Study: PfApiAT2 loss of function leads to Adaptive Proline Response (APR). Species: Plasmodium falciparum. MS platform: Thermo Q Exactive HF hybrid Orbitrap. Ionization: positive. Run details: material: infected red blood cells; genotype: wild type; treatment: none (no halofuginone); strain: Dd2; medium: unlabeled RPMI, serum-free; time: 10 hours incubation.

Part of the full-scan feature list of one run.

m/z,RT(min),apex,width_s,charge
674.643,1.84,4.9e5,3,1
418.176,1.84,4.0e5,5,-
563.264,1.84,4.0e5,3,1
656.633,1.84,3.7e5,3,1
484.184,1.84,3.6e5,3,1
672.627,1.84,3.3e5,3,1
327.216,1.84,2.3e5,3,-
419.180,1.85,2.2e5,4,-
632.625,1.85,6.7e5,4,1
329.149,1.86,4.9e5,3,1
237.185,1.86,4.0e5,5,1
201.164,1.86,3.7e5,7,-
670.610,1.86,1.4e6,3,1
668.594,1.86,1.0e6,4,1
219.174,1.86,4.4e5,5,-
687.300,1.86,2.3e5,4,-
597.270,1.87,9.8e5,4,1
655.275,1.87,5.3e5,5,1
98.984,1.87,5.0e5,3,-
626.587,1.87,4.5e5,3,1
72.069,1.87,3.5e5,3,-
604.603,1.87,2.7e5,4,-
70.067,1.87,2.6e5,2,-
71.845,1.87,2.2e5,2,-
211.109,1.87,7.9e5,3,-
644.597,1.87,4.8e5,4,1
454.173,1.87,4.6e5,5,1
581.239,1.87,3.9e5,3,1
155.047,1.87,3.4e5,3,-
634.612,1.87,3.1e5,4,1
620.597,1.88,1.1e6,3,1
602.587,1.88,8.3e5,3,1
279.112,1.88,5.9e5,6,-
622.612,1.88,3.6e5,4,1
615.326,1.88,2.9e5,4,1
657.255,1.88,2.7e5,6,-
616.602,1.88,2.6e5,4,1
156.138,1.88,2.5e5,4,-
455.225,1.88,2.4e5,4,-
448.186,1.88,4.6e5,4,1
269.164,1.88,3.5e5,4,-
253.143,1.88,3.1e5,5,-
174.149,1.88,4.0e5,4,-
210.112,1.88,3.8e5,3,-
618.581,1.88,2.5e5,2,1
178.086,1.89,8.1e5,3,-
432.191,1.89,1.5e6,5,1
508.207,1.89,1.4e6,3,1
314.240,1.89,3.2e5,4,-
496.244,1.89,3.1e5,3,1
301.118,1.90,2.2e5,3,-
510.224,1.90,4.3e5,2,1
584.321,1.90,2.2e5,4,-
566.550,1.91,8.0e5,2,1
663.242,1.91,7.9e5,5,1
633.231,1.91,6.3e5,5,1
564.534,1.91,5.5e5,2,1
546.524,1.91,5.0e5,2,1
548.540,1.91,3.7e5,2,1
660.352,1.91,2.9e5,3,1
269.128,1.91,1.8e6,7,1
568.566,1.91,8.4e5,2,1
534.343,1.91,4.7e5,3,1
520.327,1.92,9.3e5,3,1
560.500,1.92,7.7e5,3,1
146.060,1.92,4.3e5,3,-
318.190,1.92,2.4e5,6,-
368.388,1.92,2.3e5,3,-
399.250,1.93,9.2e5,3,-
536.503,1.93,7.5e5,3,1
518.493,1.93,7.2e5,3,1
267.112,1.93,5.0e5,5,-
357.143,1.93,2.8e5,3,-
239.127,1.93,2.5e5,12,-
506.493,1.93,2.5e5,3,1
289.273,1.93,2.4e5,4,-
389.170,1.93,2.5e5,4,-
540.536,1.93,7.7e5,3,1
254.211,1.94,6.9e5,4,-
625.264,1.94,6.0e5,8,1
275.258,1.94,5.9e5,3,1
613.262,1.94,4.3e5,6,-
703.706,1.94,3.8e5,2,1
164.107,1.94,3.4e5,2,-
331.128,1.94,3.2e5,5,-
381.263,1.94,3.0e5,4,-
415.210,1.94,2.9e5,3,-
274.164,1.94,2.8e5,5,-
524.503,1.94,2.6e5,3,-
214.079,1.94,2.2e5,30,-
221.153,1.94,2.1e5,5,-
136.021,1.94,7.1e5,3,-
492.477,1.94,5.1e5,3,1
489.234,1.94,4.7e5,2,1
510.488,1.94,4.3e5,2,1
163.075,1.94,3.7e5,4,-
339.323,1.94,3.6e5,3,-
509.279,1.94,2.8e5,4,1
352.356,1.94,2.4e5,2,-
217.158,1.94,2.1e5,12,-
321.315,1.95,1.9e6,3,1
75.074,1.95,6.2e5,3,-
84.584,1.95,5.4e5,3,-
256.227,1.95,5.3e5,4,-
75.185,1.95,2.7e5,2,-
420.404,1.95,2.6e5,3,-
266.172,1.95,2.2e5,4,-
409.174,1.96,1.1e6,3,1
376.297,1.96,4.2e5,1,-
114.092,1.96,4.0e5,12,-
209.173,1.96,3.0e5,4,-
149.132,1.96,2.8e5,4,-
209.153,1.96,2.0e6,4,1
408.308,1.96,1.5e6,3,1
173.132,1.96,9.4e5,4,1
181.158,1.96,5.9e5,4,1
175.148,1.96,5.1e5,4,-
341.350,1.96,4.3e5,3,-
170.154,1.96,2.7e5,4,-
236.162,1.96,2.5e5,3,-
242.175,1.96,2.4e5,4,-
211.169,1.97,1.2e6,4,1
193.159,1.97,9.6e5,4,1
245.174,1.97,8.2e5,3,-
250.177,1.97,5.2e5,3,-
673.659,1.97,4.8e5,2,1
724.526,1.97,2.8e5,3,1
208.169,1.97,2.3e6,3,-
191.143,1.97,1.2e6,4,1
299.138,1.97,1.1e6,5,1
312.325,1.97,9.9e5,4,1
163.148,1.97,5.8e5,4,-
387.180,1.97,4.6e5,3,1
356.279,1.97,4.1e5,3,1
272.222,1.97,3.7e5,5,-
221.175,1.97,3.3e5,3,-
238.216,1.97,2.6e5,3,-
120.056,1.97,7.1e5,3,-
325.118,1.97,4.7e5,9,1
266.211,1.97,2.9e5,3,-
324.325,1.97,2.2e5,4,-
227.164,1.98,4.5e5,4,-
647.644,1.98,4.2e5,3,1
290.159,1.98,2.9e5,7,-
431.384,1.98,2.7e5,4,-
247.226,1.98,4.0e5,3,-
253.179,1.98,2.8e5,14,-
542.250,1.99,5.7e5,3,1
478.197,1.99,1.7e6,3,1
367.335,1.99,5.5e5,4,1
614.331,1.99,3.3e5,2,1
192.138,2.00,9.0e5,3,1
350.326,2.00,5.9e5,4,1
532.355,2.00,4.0e5,4,1
331.165,2.00,3.8e5,8,-
235.169,2.00,3.5e5,4,-
181.122,2.00,3.1e5,8,-
308.294,2.00,2.9e5,2,-
283.153,2.00,2.8e5,7,-
500.179,2.00,2.8e5,7,-
621.628,2.00,2.6e5,2,1
233.211,2.00,2.4e5,2,-
271.107,2.00,2.4e5,3,-
376.318,2.00,6.3e5,3,-
333.299,2.00,6.1e5,4,-
347.315,2.00,4.2e5,2,-
215.127,2.00,2.5e5,12,-
390.313,2.00,2.4e5,2,-
194.154,2.00,2.2e5,13,-
364.341,2.01,4.3e5,3,-
595.254,2.01,3.9e5,3,1
263.236,2.01,3.1e5,3,-
256.117,2.02,1.2e6,4,1
224.091,2.02,1.0e6,5,1
374.302,2.02,6.4e5,3,1
212.201,2.02,4.8e5,3,-
152.070,2.02,4.8e5,6,-
113.060,2.02,3.6e5,7,-
359.159,2.02,2.9e5,3,-
287.139,2.02,2.8e5,3,-
308.258,2.02,5.0e5,2,1
184.097,2.02,3.5e5,3,-
100.076,2.03,4.4e5,5,-
319.284,2.03,2.0e6,2,1
336.310,2.03,1.4e6,2,1
249.206,2.03,1.3e6,2,1
278.247,2.03,5.3e5,4,-
228.232,2.03,4.0e5,3,-
99.044,2.03,3.1e5,15,-
173.153,2.03,3.0e5,2,-
118.086,2.03,2.9e5,2,-
318.191,2.03,2.7e5,5,-
343.164,2.03,2.7e5,4,-
537.535,2.03,2.7e5,2,1
496.244,2.03,2.2e5,3,-
361.175,2.03,2.2e5,5,-
169.086,2.04,7.0e5,7,-
627.244,2.04,5.0e5,6,1
227.127,2.04,4.1e5,8,-
151.096,2.04,2.9e5,6,-
254.247,2.04,2.8e5,2,-
171.101,2.04,2.5e5,8,-
403.149,2.04,2.3e5,2,-
600.353,2.04,4.9e5,3,1
366.300,2.04,4.3e5,3,-
324.274,2.04,4.2e5,2,-
464.430,2.04,3.4e5,2,1
414.320,2.04,2.9e5,2,-
703.295,2.04,2.9e5,3,1
285.123,2.04,2.8e5,6,-
393.165,2.04,2.6e5,2,-
223.169,2.04,2.3e5,4,-
307.247,2.05,1.7e6,3,-
400.305,2.05,1.0e6,2,1
178.086,2.05,5.1e5,3,-
383.278,2.05,2.6e5,2,-
394.352,2.05,9.5e5,3,1
166.086,2.05,8.9e5,2,-
291.252,2.05,4.9e5,2,-
371.122,2.05,3.9e5,2,-
179.106,2.05,3.8e5,9,-
139.111,2.05,3.6e5,10,-
149.096,2.05,3.0e5,5,-
233.174,2.05,2.9e5,2,-
659.270,2.05,2.8e5,2,-
599.249,2.05,2.7e5,4,-
223.133,2.05,2.4e5,6,-
241.143,2.05,2.2e5,14,-
365.289,2.05,2.2e5,3,-
631.275,2.06,1.7e6,2,1
123.081,2.06,1.6e6,7,-
291.216,2.06,1.2e6,2,1
183.101,2.06,1.1e6,7,-
167.106,2.06,8.5e5,5,-
101.060,2.06,7.5e5,2,-
347.159,2.06,7.4e5,2,1
380.336,2.06,6.8e5,2,-
268.227,2.06,6.7e5,2,-
267.159,2.06,6.6e5,4,1
141.091,2.06,6.5e5,6,-
370.331,2.06,6.5e5,2,1
340.247,2.06,6.4e5,2,1
382.315,2.06,6.2e5,2,-
115.076,2.06,6.1e5,6,-
250.177,2.06,6.0e5,2,-
153.091,2.06,5.9e5,8,-
97.065,2.06,5.8e5,8,-
673.284,2.06,5.6e5,3,1
324.289,2.06,5.4e5,2,-
200.201,2.06,5.3e5,2,-
357.069,2.06,5.2e5,3,-
494.192,2.06,5.0e5,3,-
377.325,2.06,5.0e5,3,-
225.148,2.06,4.8e5,4,-
151.111,2.06,4.7e5,3,-
408.368,2.06,4.3e5,2,-
363.310,2.06,4.3e5,2,-
581.238,2.06,4.3e5,2,1
450.202,2.06,3.9e5,2,-
235.154,2.06,3.9e5,2,-
165.091,2.06,3.9e5,10,-
368.315,2.06,3.8e5,5,-
298.273,2.06,3.6e5,2,-
319.298,2.06,3.5e5,2,-
348.289,2.06,3.4e5,3,-
147.117,2.06,3.1e5,3,-
308.242,2.06,3.0e5,1,-
183.138,2.06,2.9e5,2,-
237.148,2.06,2.7e5,7,-
89.060,2.06,2.4e5,9,-
391.341,2.06,2.4e5,2,-
180.102,2.06,2.3e5,6,-
389.170,2.06,2.3e5,2,-
235.190,2.06,2.2e5,1,-
613.264,2.06,1.0e6,2,1
345.144,2.06,8.0e5,4,1
375.154,2.06,7.7e5,2,1
645.291,2.06,7.1e5,2,1
183.078,2.06,6.5e5,2,-
350.305,2.06,6.4e5,3,-
329.149,2.06,5.5e5,5,-
482.228,2.06,5.4e5,2,-
528.234,2.06,5.4e5,2,1
154.086,2.06,5.0e5,3,-
133.101,2.06,4.3e5,3,-
734.388,2.06,4.0e5,2,-
496.207,2.06,3.6e5,2,-
296.258,2.06,3.4e5,2,-
331.128,2.06,3.4e5,3,-
107.086,2.06,3.4e5,3,-
283.144,2.06,2.8e5,2,-
558.243,2.06,2.8e5,2,-
258.206,2.06,2.8e5,3,-
389.133,2.06,2.7e5,3,-
197.117,2.06,2.7e5,7,-
540.234,2.06,2.7e5,2,-
419.351,2.06,2.6e5,3,-
249.148,2.06,2.4e5,4,-
317.112,2.06,2.3e5,3,-
377.134,2.06,2.2e5,2,-
97.101,2.06,2.2e5,2,-
240.086,2.06,2.2e5,3,-
181.026,2.06,2.2e6,2,-
333.144,2.06,2.0e6,2,1
482.405,2.06,1.3e6,2,1
312.253,2.06,1.2e6,2,1
109.101,2.06,1.1e6,2,-
198.076,2.06,1.0e6,3,-
254.211,2.06,9.6e5,2,1
361.138,2.06,7.9e5,3,-
121.101,2.06,7.6e5,3,-
242.175,2.06,7.4e5,2,-
452.394,2.06,7.2e5,2,1
496.420,2.06,7.0e5,2,1
198.052,2.06,6.8e5,2,-
377.170,2.06,6.7e5,2,1
293.195,2.06,5.8e5,2,-
372.346,2.06,5.5e5,2,-
767.373,2.06,5.4e5,2,1
440.358,2.06,5.0e5,2,-
377.044,2.06,4.8e5,2,-
139.075,2.06,4.8e5,7,-
232.190,2.06,4.3e5,2,-
245.138,2.06,4.0e5,2,-
313.118,2.06,3.9e5,2,-
135.080,2.06,3.9e5,3,-
533.279,2.06,3.6e5,2,-
272.221,2.06,3.4e5,2,-
594.472,2.06,3.4e5,2,-
546.400,2.06,3.3e5,2,-
502.373,2.06,3.2e5,2,-
283.117,2.06,3.2e5,3,-
181.159,2.06,3.1e5,2,-
195.138,2.06,3.1e5,7,-
129.091,2.06,3.0e5,3,-
407.181,2.06,2.9e5,2,-
229.193,2.06,2.9e5,2,-
258.097,2.06,2.9e5,3,-
437.373,2.06,2.8e5,1,-
207.138,2.06,2.8e5,4,-
283.107,2.06,2.6e5,2,-
570.456,2.06,2.5e5,2,-
239.200,2.06,2.4e5,3,-
269.174,2.06,2.3e5,8,-
314.305,2.06,2.3e5,2,-
794.409,2.06,2.3e5,2,-
584.472,2.06,2.1e5,2,-
351.216,2.06,2.1e5,3,-
397.382,2.07,1.9e6,2,1
488.358,2.07,1.7e6,2,1
197.153,2.07,1.6e6,2,1
438.378,2.07,1.6e6,2,1
147.931,2.07,1.6e6,2,-
300.289,2.07,1.5e6,2,1
603.534,2.07,1.4e6,3,1
444.331,2.07,1.4e6,2,1
184.133,2.07,1.3e6,2,-
326.305,2.07,1.3e6,2,1
149.930,2.07,1.3e6,2,-
209.117,2.07,1.3e6,2,1
468.389,2.07,1.3e6,2,1
212.164,2.07,1.3e6,2,-
424.362,2.07,1.2e6,2,1
532.384,2.07,1.2e6,2,1
179.143,2.07,1.2e6,2,-
200.164,2.07,1.0e6,2,1
211.133,2.07,9.7e5,4,1
188.957,2.07,9.1e5,2,-
155.106,2.07,9.1e5,3,-
526.431,2.07,8.8e5,2,1
599.503,2.07,8.8e5,2,1
190.957,2.07,8.6e5,2,-
198.149,2.07,8.0e5,2,-
95.086,2.07,7.8e5,2,-
251.164,2.07,7.4e5,3,-
161.132,2.07,7.4e5,2,-
391.149,2.07,7.2e5,2,-
512.415,2.07,7.1e5,2,1
212.092,2.07,7.1e5,4,-
172.133,2.07,6.6e5,3,-
575.503,2.07,6.1e5,2,1
111.081,2.07,6.0e5,10,-
576.410,2.07,5.6e5,2,-
137.096,2.07,5.4e5,9,-
229.180,2.07,5.1e5,2,-
240.195,2.07,5.0e5,2,-
119.086,2.07,4.7e5,3,-
186.149,2.07,4.7e5,2,-
123.117,2.07,4.6e5,3,-
540.446,2.07,4.5e5,2,-
752.398,2.07,4.4e5,2,1
353.047,2.07,4.4e5,2,-
256.096,2.07,4.3e5,2,-
169.122,2.07,4.2e5,2,-
85.065,2.07,4.1e5,2,-
678.362,2.07,4.0e5,2,1
151.148,2.07,4.0e5,2,-
172.169,2.07,3.9e5,2,-
458.347,2.07,3.8e5,2,-
135.117,2.07,3.8e5,3,-
